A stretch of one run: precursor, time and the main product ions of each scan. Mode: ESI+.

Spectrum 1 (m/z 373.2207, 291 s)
110.073 = 526
129.051 = 376
137.095 = 559
141.067 = 483
202.890 = 376
212.969 = 473
213.036 = 440
261.112 = 408
267.174 = 344
272.198 = 376
291.054 = 548
304.117 = 398
336.885 = 526
343.142 = 462
354.877 = 344
370.884 = 376
371.248 = 365
373.215 = 999

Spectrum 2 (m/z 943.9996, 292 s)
46.948 = 276
136.055 = 370
159.039 = 319
251.130 = 267
277.159 = 405
466.310 = 258
477.273 = 319
637.235 = 301
663.209 = 362
672.694 = 284
716.175 = 336
720.213 = 293
742.903 = 319
757.644 = 465
767.571 = 344
821.603 = 353
907.007 = 336
944.002 = 999

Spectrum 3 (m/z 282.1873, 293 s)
114.956 = 310
118.973 = 477
145.921 = 401
154.949 = 394
171.128 = 386
177.076 = 356
184.112 = 999
196.099 = 333
198.910 = 310
203.012 = 340
205.088 = 340
206.959 = 462
223.051 = 348
231.934 = 325
232.040 = 333
240.162 = 288
245.045 = 371
250.972 = 303

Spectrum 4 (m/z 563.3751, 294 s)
135.006 = 293
144.075 = 270
177.121 = 281
195.096 = 235
315.071 = 230
322.834 = 253
334.077 = 276
350.153 = 235
353.075 = 230
353.198 = 230
366.865 = 333
375.898 = 230
431.041 = 264
443.882 = 293
506.819 = 304
508.352 = 310
540.783 = 270
563.374 = 999

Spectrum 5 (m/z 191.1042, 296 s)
109.081 = 515
115.080 = 51
116.061 = 474
116.930 = 422
119.053 = 999
119.079 = 124
121.057 = 371
124.011 = 505
134.057 = 309
134.943 = 350
152.952 = 216
157.013 = 515
163.969 = 669
178.919 = 412
183.021 = 381

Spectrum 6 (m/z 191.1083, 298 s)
87.938 = 521
98.973 = 213
102.957 = 330
103.961 = 510
105.072 = 531
107.074 = 468
116.077 = 468
125.938 = 531
130.059 = 531
133.091 = 340
134.062 = 999
140.967 = 330
143.002 = 446
145.042 = 510
150.977 = 340
172.987 = 500
174.980 = 330
181.074 = 404

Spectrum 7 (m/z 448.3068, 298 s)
107.968 = 439
186.087 = 420
191.067 = 420
200.155 = 411
209.132 = 999
213.156 = 430
239.888 = 467
243.099 = 420
261.119 = 383
318.948 = 392
320.874 = 476
337.246 = 392
362.154 = 467
388.933 = 392
401.344 = 401
404.300 = 476
414.489 = 598
446.282 = 486

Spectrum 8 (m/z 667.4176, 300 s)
170.091 = 566
207.048 = 766
247.845 = 999
309.101 = 566
402.873 = 649
437.190 = 632
505.481 = 699
518.092 = 599
527.924 = 583
557.786 = 616
558.731 = 616
576.714 = 566
586.236 = 583
604.750 = 649
625.766 = 766
642.198 = 583
663.829 = 649
665.347 = 749

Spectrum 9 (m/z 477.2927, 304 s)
226.186 = 526
250.179 = 589
253.102 = 473
266.174 = 589
288.152 = 484
324.876 = 536
335.880 = 536
337.252 = 620
354.187 = 494
357.656 = 558
364.981 = 704
395.290 = 558
405.173 = 547
412.287 = 999
434.449 = 505
456.770 = 473
456.914 = 494
475.273 = 494

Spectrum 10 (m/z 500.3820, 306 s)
117.093 = 999
211.099 = 606
231.101 = 655
233.151 = 753
233.174 = 655
239.115 = 901
243.011 = 901
274.877 = 672
315.103 = 622
325.127 = 753
329.087 = 639
340.096 = 688
360.712 = 802
441.405 = 573
456.268 = 688
489.310 = 737
491.288 = 573
497.129 = 737

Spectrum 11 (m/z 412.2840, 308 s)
119.080 = 999
131.094 = 417
132.978 = 409
159.121 = 802
163.114 = 511
207.108 = 370
213.165 = 354
227.178 = 472
237.075 = 370
237.164 = 354
250.172 = 370
251.087 = 393
287.128 = 448
319.887 = 385
323.224 = 393
325.134 = 401
341.224 = 393
365.099 = 362

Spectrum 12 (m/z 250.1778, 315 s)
97.024 = 582
107.089 = 683
114.068 = 607
121.029 = 557
122.033 = 506
137.900 = 506
138.963 = 619
139.067 = 506
154.041 = 557
161.013 = 531
185.087 = 645
186.025 = 480
196.057 = 480
198.926 = 999
208.824 = 771
209.143 = 506
228.031 = 544
235.952 = 557

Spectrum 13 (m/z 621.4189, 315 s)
124.080 = 166
135.052 = 152
199.115 = 142
232.019 = 135
335.038 = 152
337.261 = 146
375.204 = 135
384.206 = 163
392.986 = 190
405.469 = 159
437.182 = 413
438.187 = 318
439.190 = 142
525.284 = 139
526.228 = 125
610.937 = 159
618.908 = 125
621.418 = 999

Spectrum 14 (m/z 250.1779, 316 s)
121.044 = 759
129.026 = 410
136.078 = 999
149.065 = 470
158.928 = 559
159.064 = 529
173.047 = 400
173.097 = 430
178.097 = 519
183.068 = 450
186.106 = 430
189.083 = 440
205.110 = 420
212.847 = 460
216.943 = 440
231.930 = 400
234.944 = 629
236.132 = 430

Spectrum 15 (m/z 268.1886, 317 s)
105.067 = 384
109.063 = 451
114.034 = 413
121.098 = 413
125.093 = 375
129.991 = 490
131.089 = 519
136.062 = 375
138.959 = 423
157.082 = 384
183.065 = 874
201.081 = 884
205.823 = 451
216.958 = 413
219.089 = 999
223.110 = 384
237.102 = 384
241.107 = 403

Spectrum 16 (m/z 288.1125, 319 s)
70.040 = 315
97.099 = 354
133.010 = 346
145.119 = 999
146.125 = 354
153.048 = 401
159.107 = 322
171.941 = 385
183.040 = 433
185.911 = 330
203.926 = 393
218.903 = 370
219.081 = 330
223.120 = 315
237.109 = 433
238.890 = 433
244.948 = 370
272.907 = 330

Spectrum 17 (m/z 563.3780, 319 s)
101.059 = 65
120.076 = 65
135.057 = 78
144.077 = 59
237.048 = 57
250.178 = 117
289.172 = 58
293.125 = 57
336.147 = 59
338.201 = 63
338.281 = 62
363.150 = 61
363.210 = 61
365.179 = 62
378.128 = 66
412.416 = 62
463.027 = 58
563.375 = 999

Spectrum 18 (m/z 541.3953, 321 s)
115.077 = 450
117.093 = 441
164.916 = 405
233.178 = 387
250.174 = 999
263.119 = 405
265.196 = 450
307.227 = 414
314.170 = 450
317.176 = 432
373.136 = 396
391.897 = 414
403.847 = 594
404.239 = 423
417.935 = 423
423.672 = 387
437.191 = 639
510.773 = 558

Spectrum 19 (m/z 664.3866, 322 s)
115.037 = 63
118.069 = 85
133.084 = 81
149.031 = 86
250.183 = 93
311.281 = 80
331.213 = 86
333.015 = 65
379.922 = 106
387.168 = 63
410.897 = 63
419.507 = 86
437.192 = 999
438.017 = 88
438.201 = 262
439.210 = 68
455.167 = 68
586.948 = 67

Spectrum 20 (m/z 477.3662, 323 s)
139.012 = 145
162.123 = 120
250.174 = 999
251.183 = 172
267.173 = 106
287.853 = 109
289.886 = 111
297.856 = 122
336.814 = 118
337.194 = 102
337.264 = 118
339.149 = 111
354.842 = 116
367.189 = 118
369.821 = 111
406.166 = 104
429.275 = 140
475.283 = 211

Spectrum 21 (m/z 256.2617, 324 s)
109.103 = 526
111.044 = 641
119.083 = 999
124.009 = 599
135.079 = 484
139.076 = 505
150.107 = 579
154.061 = 641
167.142 = 473
189.088 = 610
193.161 = 484
195.142 = 515
195.915 = 494
208.031 = 484
210.981 = 599
234.949 = 526
236.230 = 494
243.188 = 547

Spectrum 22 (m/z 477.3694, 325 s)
73.035 = 71
107.087 = 60
109.102 = 65
126.084 = 74
214.063 = 63
220.931 = 67
249.112 = 60
250.177 = 999
250.953 = 63
251.181 = 121
276.980 = 60
296.920 = 70
310.005 = 84
359.206 = 63
387.972 = 91
393.875 = 74
429.279 = 140
475.285 = 103

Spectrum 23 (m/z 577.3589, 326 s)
135.057 = 391
208.074 = 434
271.152 = 391
349.115 = 489
375.224 = 380
392.817 = 391
416.059 = 478
428.018 = 500
432.858 = 391
435.234 = 380
438.025 = 576
457.043 = 662
457.890 = 445
464.751 = 554
477.743 = 478
505.383 = 434
526.782 = 456
577.362 = 999

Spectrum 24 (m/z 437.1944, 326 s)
136.062 = 63
139.121 = 53
233.066 = 49
234.107 = 64
245.067 = 50
261.080 = 55
261.147 = 81
262.239 = 48
317.113 = 50
322.174 = 53
343.208 = 71
349.077 = 49
369.344 = 58
379.232 = 51
379.914 = 57
407.179 = 79
435.305 = 56
437.193 = 999

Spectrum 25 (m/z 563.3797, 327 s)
44.966 = 151
127.880 = 161
233.108 = 203
241.156 = 154
246.977 = 161
250.179 = 484
267.092 = 151
308.164 = 151
316.928 = 186
333.168 = 147
335.206 = 154
351.193 = 158
382.187 = 179
412.327 = 147
467.449 = 151
521.182 = 168
561.357 = 424
563.372 = 999

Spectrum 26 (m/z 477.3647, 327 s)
155.061 = 276
204.105 = 341
249.112 = 335
250.173 = 999
251.185 = 235
294.148 = 241
305.156 = 300
306.144 = 276
332.863 = 235
363.150 = 235
364.924 = 253
367.174 = 247
373.967 = 288
386.178 = 264
389.439 = 405
430.297 = 288
431.219 = 276
475.291 = 317

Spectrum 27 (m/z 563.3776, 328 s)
201.082 = 282
226.947 = 245
245.793 = 319
282.904 = 300
345.198 = 294
380.881 = 276
396.010 = 276
402.864 = 257
402.928 = 251
408.871 = 386
417.037 = 257
419.165 = 337
423.792 = 355
462.393 = 270
466.068 = 257
540.348 = 257
561.357 = 435
563.376 = 999

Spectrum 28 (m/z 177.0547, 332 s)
110.062 = 494
110.979 = 623
117.928 = 408
120.036 = 129
120.949 = 462
122.946 = 419
123.082 = 430
125.004 = 483
126.032 = 537
126.986 = 623
134.936 = 440
138.951 = 999
141.064 = 354
157.961 = 483
158.961 = 150
170.973 = 698
173.110 = 430
174.992 = 354

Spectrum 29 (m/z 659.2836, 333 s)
117.087 = 103
181.052 = 150
296.213 = 100
358.782 = 103
393.226 = 106
415.165 = 128
427.358 = 136
437.191 = 999
438.194 = 367
439.197 = 147
457.548 = 100
487.347 = 109
502.878 = 142
506.397 = 111
578.568 = 159
604.244 = 106
648.679 = 109
657.376 = 153

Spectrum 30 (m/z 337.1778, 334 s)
107.083 = 377
124.120 = 443
134.941 = 452
145.006 = 415
149.094 = 443
156.978 = 471
174.979 = 471
180.132 = 377
205.144 = 405
220.866 = 396
224.910 = 519
228.894 = 471
233.111 = 434
273.101 = 434
276.910 = 999
294.926 = 368
312.939 = 405
317.932 = 368

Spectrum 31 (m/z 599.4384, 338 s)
99.078 = 286
115.073 = 257
117.090 = 999
123.091 = 298
233.181 = 327
280.146 = 245
348.862 = 245
372.687 = 251
388.097 = 251
439.180 = 257
496.734 = 251
510.752 = 292
512.386 = 257
542.242 = 263
549.744 = 315
570.811 = 263
577.039 = 310
596.372 = 269

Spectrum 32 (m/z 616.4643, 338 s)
97.068 = 172
99.082 = 221
115.084 = 217
117.091 = 999
173.089 = 168
233.180 = 221
246.015 = 168
319.208 = 199
343.843 = 212
390.119 = 186
437.197 = 283
438.210 = 190
438.291 = 177
447.780 = 181
490.914 = 172
515.577 = 243
522.919 = 168
613.370 = 177

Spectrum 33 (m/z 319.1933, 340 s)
84.967 = 410
134.934 = 384
139.074 = 393
174.091 = 333
178.121 = 495
184.835 = 350
185.903 = 359
189.020 = 350
199.059 = 333
205.128 = 384
209.149 = 999
210.146 = 359
213.929 = 495
236.176 = 359
257.130 = 350
261.894 = 376
268.904 = 359
287.226 = 333

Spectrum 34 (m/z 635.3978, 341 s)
155.071 = 203
197.078 = 193
253.118 = 177
255.053 = 213
337.166 = 219
356.833 = 193
372.710 = 286
391.835 = 219
405.201 = 177
434.765 = 260
437.200 = 999
438.201 = 198
478.844 = 177
484.019 = 250
565.820 = 219
570.284 = 276
590.194 = 213
635.401 = 302

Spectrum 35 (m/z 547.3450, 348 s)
103.074 = 320
135.117 = 359
139.102 = 320
141.090 = 359
197.072 = 313
251.098 = 435
267.184 = 320
309.115 = 305
319.140 = 343
404.868 = 313
420.365 = 366
435.300 = 313
447.253 = 320
447.371 = 397
449.808 = 503
451.832 = 526
491.253 = 320
547.349 = 999

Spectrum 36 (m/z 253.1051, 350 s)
98.971 = 489
107.082 = 489
111.078 = 416
114.036 = 552
115.037 = 416
119.046 = 697
119.081 = 520
121.101 = 416
128.062 = 468
129.066 = 437
134.096 = 500
161.124 = 531
164.111 = 510
194.904 = 416
198.930 = 437
204.933 = 583
217.941 = 500
234.945 = 999

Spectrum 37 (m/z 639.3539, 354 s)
123.040 = 73
207.087 = 63
230.070 = 69
266.966 = 54
328.816 = 62
339.267 = 55
379.876 = 58
396.886 = 57
427.911 = 69
437.190 = 999
437.270 = 57
437.324 = 66
438.198 = 243
439.207 = 111
478.770 = 55
498.408 = 69
502.969 = 55
637.422 = 55

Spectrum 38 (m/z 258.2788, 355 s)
104.048 = 434
107.089 = 834
119.089 = 417
121.042 = 426
133.089 = 999
135.082 = 391
136.921 = 460
147.123 = 408
156.101 = 426
160.110 = 391
178.932 = 408
181.114 = 400
187.099 = 426
190.951 = 417
199.126 = 426
216.923 = 469
234.940 = 599
236.944 = 842

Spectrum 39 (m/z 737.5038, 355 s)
133.089 = 160
245.154 = 140
257.174 = 157
284.873 = 157
320.297 = 150
323.146 = 147
437.190 = 552
438.190 = 280
453.162 = 310
454.188 = 147
516.788 = 201
545.273 = 150
552.215 = 143
597.114 = 143
602.833 = 164
659.871 = 150
735.492 = 170
737.496 = 999

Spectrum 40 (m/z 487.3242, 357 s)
144.087 = 135
200.076 = 135
215.103 = 121
227.097 = 121
233.230 = 116
245.191 = 121
263.161 = 113
318.134 = 146
329.130 = 121
337.158 = 121
343.127 = 116
346.183 = 149
353.363 = 121
392.162 = 138
392.839 = 155
423.762 = 130
445.279 = 121
487.327 = 999

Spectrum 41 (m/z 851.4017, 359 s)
135.054 = 91
195.105 = 73
226.944 = 98
241.107 = 76
437.194 = 999
438.190 = 352
439.202 = 111
439.241 = 71
441.380 = 87
447.144 = 71
514.790 = 71
584.762 = 69
642.369 = 74
642.753 = 87
737.120 = 74
746.754 = 85
807.976 = 69
848.379 = 76

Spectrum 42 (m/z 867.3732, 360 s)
186.101 = 66
188.042 = 57
192.056 = 40
379.135 = 51
429.230 = 42
437.190 = 96
438.201 = 78
452.302 = 47
453.166 = 999
453.687 = 43
454.174 = 153
455.173 = 155
456.175 = 49
457.164 = 54
472.840 = 51
703.818 = 51
710.826 = 43
829.993 = 42

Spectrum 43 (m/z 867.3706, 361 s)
267.184 = 36
318.113 = 39
325.131 = 36
353.147 = 38
392.821 = 42
396.954 = 44
437.184 = 73
453.167 = 999
454.171 = 458
455.168 = 207
456.172 = 65
457.285 = 52
470.255 = 37
632.781 = 41
697.244 = 39
706.969 = 38
716.841 = 50
775.903 = 36

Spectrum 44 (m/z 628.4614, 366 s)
119.085 = 424
145.107 = 442
161.099 = 380
214.248 = 999
269.123 = 362
317.212 = 460
319.090 = 398
341.044 = 424
351.182 = 362
370.856 = 371
399.254 = 362
401.292 = 521
413.274 = 389
414.310 = 398
420.222 = 362
432.340 = 477
523.302 = 380
563.318 = 407

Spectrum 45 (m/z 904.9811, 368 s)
155.068 = 526
159.089 = 408
264.195 = 483
277.188 = 419
280.192 = 387
319.129 = 419
383.203 = 462
387.321 = 430
432.222 = 398
579.288 = 999
745.421 = 473
745.893 = 440
770.080 = 365
794.782 = 376
815.639 = 387
841.459 = 473
895.473 = 494
895.950 = 430

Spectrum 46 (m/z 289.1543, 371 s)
105.072 = 808
111.084 = 852
119.085 = 837
137.072 = 720
142.082 = 940
143.123 = 793
149.016 = 749
174.921 = 808
180.951 = 764
199.120 = 779
203.100 = 617
213.128 = 676
222.938 = 881
233.155 = 690
237.095 = 999
249.180 = 911
256.058 = 764
265.083 = 617

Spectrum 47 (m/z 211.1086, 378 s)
96.023 = 375
98.985 = 346
100.989 = 365
115.110 = 432
118.899 = 403
121.037 = 403
125.858 = 999
125.985 = 423
131.001 = 365
137.097 = 461
140.009 = 471
175.984 = 394
181.111 = 509
182.993 = 451
186.967 = 403
190.918 = 355
193.050 = 442
203.144 = 423

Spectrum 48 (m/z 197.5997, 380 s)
136.069 = 442
138.957 = 822
144.082 = 416
147.072 = 583
148.064 = 416
154.084 = 451
156.079 = 875
156.970 = 999
158.972 = 840
165.089 = 734
168.078 = 469
170.959 = 407
172.948 = 416
174.970 = 911
175.080 = 451
176.982 = 477
181.995 = 442
186.962 = 398

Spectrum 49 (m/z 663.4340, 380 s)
135.047 = 284
189.058 = 244
225.041 = 301
278.164 = 233
323.203 = 227
361.245 = 233
366.283 = 278
382.978 = 221
387.216 = 301
402.365 = 295
418.249 = 278
425.149 = 267
437.186 = 482
447.199 = 255
459.215 = 340
508.900 = 221
558.543 = 312
663.434 = 999

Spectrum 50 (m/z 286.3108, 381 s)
93.068 = 466
98.976 = 444
103.054 = 444
120.043 = 577
123.082 = 500
130.045 = 477
137.093 = 466
150.095 = 477
153.021 = 621
157.015 = 999
181.935 = 455
186.905 = 500
186.998 = 566
190.163 = 466
242.162 = 488
247.059 = 511
251.909 = 599
263.133 = 555

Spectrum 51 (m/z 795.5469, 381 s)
118.093 = 99
123.040 = 132
293.197 = 102
355.195 = 124
399.226 = 153
435.927 = 145
451.261 = 121
472.740 = 124
497.764 = 121
613.928 = 91
618.978 = 113
622.201 = 97
684.187 = 97
734.081 = 102
746.058 = 137
749.465 = 124
793.476 = 94
795.541 = 999

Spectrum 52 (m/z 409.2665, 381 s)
97.103 = 312
155.155 = 283
182.999 = 239
215.025 = 219
253.086 = 263
265.171 = 229
282.145 = 239
317.191 = 224
321.759 = 317
325.950 = 249
341.233 = 229
345.151 = 273
347.250 = 278
383.258 = 229
407.183 = 906
407.220 = 288
407.308 = 312
409.264 = 999

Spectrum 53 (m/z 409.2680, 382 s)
141.119 = 201
175.074 = 242
192.136 = 205
197.084 = 222
209.080 = 242
231.119 = 209
293.090 = 201
301.179 = 489
311.104 = 276
320.190 = 201
323.163 = 205
325.217 = 196
336.180 = 196
376.319 = 222
407.181 = 598
407.228 = 397
407.292 = 343
409.268 = 999

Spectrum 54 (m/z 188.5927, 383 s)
78.023 = 333
105.072 = 270
113.968 = 278
120.976 = 298
121.048 = 416
122.084 = 389
124.955 = 395
124.995 = 312
131.084 = 278
135.121 = 430
138.070 = 715
139.055 = 291
147.074 = 506
156.076 = 576
163.086 = 284
165.081 = 645
165.965 = 402
177.087 = 999

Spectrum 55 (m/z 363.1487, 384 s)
169.000 = 229
183.104 = 276
198.108 = 335
201.004 = 308
235.063 = 244
261.080 = 340
262.803 = 298
263.110 = 229
275.125 = 276
280.883 = 266
309.080 = 298
317.143 = 744
318.147 = 292
335.153 = 999
339.227 = 255
353.165 = 712
361.195 = 255
361.223 = 255

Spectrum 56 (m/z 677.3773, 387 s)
137.093 = 441
213.123 = 431
333.190 = 441
340.279 = 539
361.241 = 519
365.202 = 411
367.102 = 441
367.186 = 490
373.260 = 470
389.192 = 441
400.838 = 421
408.187 = 450
409.314 = 450
483.262 = 460
547.012 = 460
632.425 = 480
675.380 = 548
677.376 = 999

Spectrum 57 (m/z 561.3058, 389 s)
93.014 = 68
149.099 = 64
171.115 = 72
185.038 = 85
279.167 = 73
289.148 = 88
297.165 = 107
301.129 = 65
308.126 = 68
332.192 = 66
338.033 = 90
341.184 = 65
403.964 = 86
428.228 = 75
443.109 = 79
527.600 = 65
541.877 = 90
561.302 = 999

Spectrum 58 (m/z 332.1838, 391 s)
120.965 = 326
121.097 = 298
125.058 = 347
133.054 = 333
144.042 = 298
148.113 = 645
159.097 = 291
176.108 = 333
177.030 = 999
182.994 = 347
205.136 = 361
228.031 = 340
231.043 = 354
233.095 = 597
247.024 = 319
277.905 = 368
289.155 = 513
330.323 = 305

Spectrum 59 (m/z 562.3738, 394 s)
89.117 = 380
132.102 = 515
164.109 = 380
184.068 = 544
195.099 = 328
197.011 = 328
227.130 = 328
239.093 = 328
251.124 = 358
277.215 = 597
289.158 = 395
321.170 = 455
328.145 = 380
377.154 = 395
405.890 = 336
428.965 = 388
456.187 = 343
562.366 = 999

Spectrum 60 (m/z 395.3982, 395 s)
87.934 = 263
139.871 = 223
140.143 = 999
153.095 = 274
159.117 = 251
164.125 = 274
166.929 = 228
175.106 = 245
179.106 = 223
222.152 = 234
235.097 = 297
251.099 = 268
283.132 = 257
296.288 = 462
331.163 = 285
341.864 = 268
393.211 = 234
393.251 = 274

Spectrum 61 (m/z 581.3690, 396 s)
189.119 = 173
199.045 = 193
220.107 = 177
233.127 = 209
242.292 = 293
259.141 = 217
280.186 = 185
296.855 = 189
315.160 = 177
328.943 = 249
349.119 = 177
353.177 = 189
360.128 = 229
409.206 = 193
413.966 = 249
437.816 = 173
578.403 = 185
581.367 = 999

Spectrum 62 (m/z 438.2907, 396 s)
124.120 = 73
140.144 = 77
145.100 = 79
195.119 = 79
233.087 = 69
258.279 = 75
269.123 = 73
288.141 = 95
291.166 = 83
309.142 = 69
345.138 = 73
397.347 = 73
398.379 = 83
410.205 = 70
435.776 = 134
436.277 = 121
436.321 = 73
438.285 = 999

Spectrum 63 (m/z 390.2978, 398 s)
105.074 = 757
108.055 = 827
114.091 = 706
163.073 = 999
167.109 = 706
212.914 = 827
223.069 = 706
240.267 = 689
250.100 = 913
253.108 = 757
270.886 = 689
272.730 = 861
279.101 = 689
289.128 = 723
307.179 = 792
319.190 = 706
387.216 = 740
388.267 = 757

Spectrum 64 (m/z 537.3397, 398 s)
117.010 = 322
125.094 = 335
142.151 = 349
214.185 = 362
235.143 = 282
270.214 = 295
298.149 = 315
321.234 = 295
351.178 = 322
351.219 = 329
353.188 = 335
389.169 = 309
420.206 = 295
425.978 = 309
442.501 = 322
473.333 = 302
474.299 = 309
537.341 = 999

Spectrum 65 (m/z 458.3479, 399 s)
107.050 = 189
134.103 = 168
139.006 = 168
158.120 = 161
172.127 = 165
174.077 = 155
191.150 = 185
230.140 = 319
231.139 = 254
233.154 = 155
286.199 = 999
287.211 = 240
317.145 = 168
331.018 = 168
342.262 = 934
342.318 = 199
353.210 = 165
456.336 = 179

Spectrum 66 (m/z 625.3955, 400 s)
159.067 = 255
176.074 = 260
201.122 = 224
250.147 = 210
251.117 = 214
263.094 = 224
269.126 = 219
277.136 = 210
277.176 = 237
331.213 = 237
343.043 = 228
345.058 = 255
349.286 = 237
376.250 = 214
401.480 = 351
447.409 = 219
535.000 = 228
625.391 = 999

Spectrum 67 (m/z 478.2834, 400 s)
109.104 = 489
121.064 = 459
133.089 = 510
187.031 = 489
244.843 = 500
293.132 = 469
308.292 = 489
311.239 = 571
338.219 = 550
339.287 = 734
352.152 = 489
374.260 = 449
399.894 = 449
415.158 = 479
426.352 = 550
434.296 = 520
458.132 = 591
478.285 = 999

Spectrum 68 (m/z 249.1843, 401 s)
84.049 = 435
105.963 = 306
107.074 = 346
112.038 = 322
122.104 = 306
123.016 = 395
123.073 = 322
129.073 = 459
133.068 = 999
135.056 = 564
159.009 = 395
179.017 = 362
211.004 = 330
213.091 = 451
214.135 = 322
221.123 = 330
227.047 = 362
237.103 = 403

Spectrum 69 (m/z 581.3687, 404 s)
153.097 = 67
237.085 = 66
249.018 = 79
265.102 = 67
270.152 = 76
281.867 = 69
296.988 = 69
317.219 = 79
320.143 = 81
320.239 = 81
323.031 = 67
334.157 = 69
353.264 = 95
370.986 = 67
492.105 = 92
506.792 = 67
570.392 = 88
581.368 = 999

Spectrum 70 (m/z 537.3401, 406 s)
201.170 = 81
225.107 = 83
238.180 = 81
259.103 = 110
265.070 = 95
268.158 = 83
277.228 = 86
284.859 = 92
301.219 = 119
338.029 = 95
340.294 = 84
377.258 = 94
419.908 = 103
480.296 = 83
489.191 = 88
490.345 = 84
535.373 = 152
537.342 = 999

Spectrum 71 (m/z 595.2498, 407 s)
115.078 = 293
279.181 = 333
281.163 = 254
281.206 = 248
300.992 = 282
307.158 = 243
329.203 = 254
345.217 = 265
389.255 = 277
407.335 = 248
413.351 = 265
416.229 = 282
419.288 = 282
420.206 = 288
484.212 = 248
520.228 = 316
547.418 = 293
595.246 = 999

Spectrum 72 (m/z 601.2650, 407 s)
133.107 = 101
164.929 = 101
270.991 = 92
279.171 = 116
293.163 = 103
309.000 = 101
317.209 = 94
326.273 = 99
333.201 = 103
337.206 = 103
344.064 = 99
349.379 = 94
351.290 = 99
388.992 = 128
420.304 = 119
437.204 = 94
463.002 = 112
601.265 = 999

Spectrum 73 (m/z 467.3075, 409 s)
99.042 = 134
185.041 = 143
199.154 = 137
226.950 = 149
239.121 = 146
241.076 = 143
246.094 = 134
257.230 = 143
277.156 = 137
286.144 = 134
286.314 = 243
378.833 = 134
381.806 = 143
382.904 = 173
464.809 = 137
465.250 = 155
465.267 = 234
467.312 = 999

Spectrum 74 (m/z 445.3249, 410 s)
123.115 = 676
133.988 = 753
150.097 = 707
167.026 = 676
185.116 = 784
189.025 = 784
208.123 = 722
219.109 = 753
236.114 = 738
286.141 = 676
300.270 = 676
313.275 = 784
335.155 = 768
337.864 = 799
360.799 = 692
366.187 = 983
421.063 = 815
425.239 = 999

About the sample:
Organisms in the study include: Acropora, Porites
MS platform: maXis
Study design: Coral holobionts on remote reef islands were sampled along transects across the interface with competing algae or other corals. Samples A to E run from coral, through the interaction zone, into the competitor. The study tests how self versus non-self interactions change the coral metabolome.
Run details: material: coral or algae tissue disc; setting: Millennium island; transect sample: E; extract: 70% methanol; method: maXis qTOF positive mode
Data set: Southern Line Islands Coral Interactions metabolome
